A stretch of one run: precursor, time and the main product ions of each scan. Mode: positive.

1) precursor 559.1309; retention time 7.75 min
mz = [559.1243, 225.0446, 556.2908, 557.4163, 217.1062, 357.0664, 297.0821, 244.1129, 282.0427, 346.2804, 226.0352, 138.9068, 431.7204, 172.0270, 359.0620, 556.2525, 300.0470, 268.9913];
RelativeIntensity = [100.0, 27.8, 19.6, 18.0, 13.9, 13.9, 13.7, 13.5, 13.3, 13.3, 12.9, 12.1, 12.1, 11.5, 11.5, 11.5, 10.4, 10.2];

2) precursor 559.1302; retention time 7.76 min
mz = [559.1317, 209.0345, 357.0741, 301.0583, 224.0684, 287.0111, 283.0522, 464.2740, 226.0558, 301.0287, 169.0319, 282.0551, 356.0658, 361.0167, 225.0871, 228.9984, 266.9966, 281.0494];
RelativeIntensity = [100.0, 6.7, 6.3, 5.9, 5.7, 5.5, 5.1, 4.7, 4.1, 4.1, 4.0, 4.0, 4.0, 3.9, 3.7, 3.7, 3.7, 3.6];

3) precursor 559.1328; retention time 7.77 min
mz = [559.1268, 229.0351, 301.2070, 225.0517, 226.0419, 286.0220, 235.2039, 500.2592, 268.9907, 203.1193, 243.1319, 161.1335, 285.0087, 299.0670, 454.9674, 540.4470, 227.0444, 385.1610];
RelativeIntensity = [100.0, 31.6, 19.0, 16.6, 15.9, 15.9, 15.0, 14.2, 13.7, 13.5, 12.9, 12.0, 11.8, 11.1, 10.2, 9.1, 8.5, 7.4];

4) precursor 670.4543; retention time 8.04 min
mz = [670.4482, 622.0309, 299.0544, 561.3524, 297.0855, 355.0724, 206.8886, 385.2252, 282.8310, 495.9215, 626.2764, 625.0452, 623.0479, 556.2104, 622.4231, 459.2511, 537.3178, 620.9371];
RelativeIntensity = [100.0, 75.9, 22.1, 19.1, 17.4, 17.4, 15.8, 14.4, 14.0, 14.0, 13.4, 13.2, 12.8, 12.6, 12.2, 12.0, 12.0, 11.4];

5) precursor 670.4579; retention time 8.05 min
mz = [670.4535, 623.0379, 330.8434, 440.2557, 174.9911, 622.0165, 345.2257, 284.8047, 179.0907, 146.9102, 176.1387, 190.9981, 399.9089, 473.2754, 354.3220, 372.2464, 495.3925, 573.4814];
RelativeIntensity = [100.0, 14.9, 11.6, 10.6, 9.9, 8.9, 8.2, 8.1, 7.7, 7.6, 7.6, 7.3, 7.3, 7.2, 6.9, 6.6, 6.2, 6.0];

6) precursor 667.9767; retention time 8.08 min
mz = [622.0354, 229.1414, 622.3077, 329.1545, 171.0119, 440.2470, 465.6556, 155.0065, 504.3476, 206.8823, 196.8649, 623.0134, 623.0867, 140.0664, 461.2924, 578.1930, 190.9070, 312.2899];
RelativeIntensity = [100.0, 18.5, 16.0, 14.5, 14.0, 13.7, 13.4, 12.4, 12.0, 11.7, 11.4, 11.4, 10.7, 10.6, 10.6, 10.6, 9.6, 9.6];

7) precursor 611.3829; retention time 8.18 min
mz = [611.3841, 467.4135, 143.0833, 542.8245, 285.8064, 456.9496, 185.8871, 412.7284, 245.8347, 609.2986, 514.6519, 353.2743, 441.2022, 317.1587, 356.0604, 417.3363, 464.7144, 317.0190];
RelativeIntensity = [100.0, 19.9, 17.2, 15.8, 15.5, 15.1, 13.8, 13.6, 12.9, 11.7, 11.6, 10.0, 9.2, 9.0, 8.3, 8.2, 8.2, 7.5];

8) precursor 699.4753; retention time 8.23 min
mz = [699.4761, 117.0912, 439.7780, 281.0085, 573.0833, 252.1983, 360.7959, 241.0651, 355.1314, 511.1691, 650.3307, 697.3307, 662.3771, 679.4949, 595.2247, 429.2475, 683.5137, 612.9438];
RelativeIntensity = [100.0, 16.1, 11.3, 10.9, 10.6, 9.3, 8.9, 8.4, 8.1, 8.1, 7.4, 7.4, 6.3, 6.3, 6.2, 6.0, 5.6, 5.2];

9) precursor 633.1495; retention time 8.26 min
mz = [633.1462, 285.0040, 355.0690, 493.4289, 299.0752, 225.0692, 357.0675, 286.0094, 107.0860, 268.0034, 147.0692, 270.9954, 227.0365, 281.0553, 342.9982, 431.0871, 360.0254, 355.0017];
RelativeIntensity = [100.0, 12.8, 12.2, 11.3, 9.0, 7.2, 5.9, 5.3, 5.0, 4.6, 4.4, 4.4, 4.3, 4.3, 4.1, 4.0, 3.7, 3.6];

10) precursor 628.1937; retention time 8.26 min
mz = [355.0704, 223.0668, 299.0627, 356.0717, 285.0115, 266.9958, 281.0520, 359.0294, 225.0415, 224.0623, 282.0576, 300.0630, 357.0741, 371.1085, 268.9900, 223.0994, 225.0645, 286.0099];
RelativeIntensity = [100.0, 59.1, 49.7, 39.3, 34.8, 26.7, 25.2, 25.2, 22.4, 22.3, 19.2, 17.4, 17.1, 15.8, 12.5, 10.6, 10.3, 9.6];

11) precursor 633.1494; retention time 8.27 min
mz = [633.1528, 493.4251, 223.0631, 357.0705, 361.0289, 358.0732, 287.0123, 374.0954, 300.0527, 341.0171, 225.9902, 360.0247, 285.0081, 355.0655, 225.0636, 631.5604, 533.4500, 128.0625];
RelativeIntensity = [100.0, 15.0, 12.9, 12.1, 8.2, 7.9, 6.3, 5.7, 5.4, 4.9, 4.8, 4.8, 4.7, 4.7, 4.6, 4.6, 4.3, 4.2];

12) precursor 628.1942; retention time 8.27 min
mz = [355.0676, 299.0632, 223.0661, 356.0652, 281.0475, 341.0164, 224.0613, 429.0933, 225.0406, 286.0226, 225.0651, 285.0040, 625.0240, 359.0393, 309.0190, 300.0585, 226.0464, 226.9893];
RelativeIntensity = [100.0, 54.9, 54.8, 53.6, 47.9, 21.8, 21.5, 20.2, 19.9, 18.0, 17.6, 15.4, 15.4, 13.5, 13.3, 12.6, 11.7, 11.7];

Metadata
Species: Vibrio mediterranei
Instrument: maXis
Treatment: monoculture
Setting: 28 °C
Method: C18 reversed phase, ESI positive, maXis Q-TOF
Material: bacterial culture
Data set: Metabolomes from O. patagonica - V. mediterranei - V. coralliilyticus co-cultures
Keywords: Coral, vibrio, Coral bleaching
Repository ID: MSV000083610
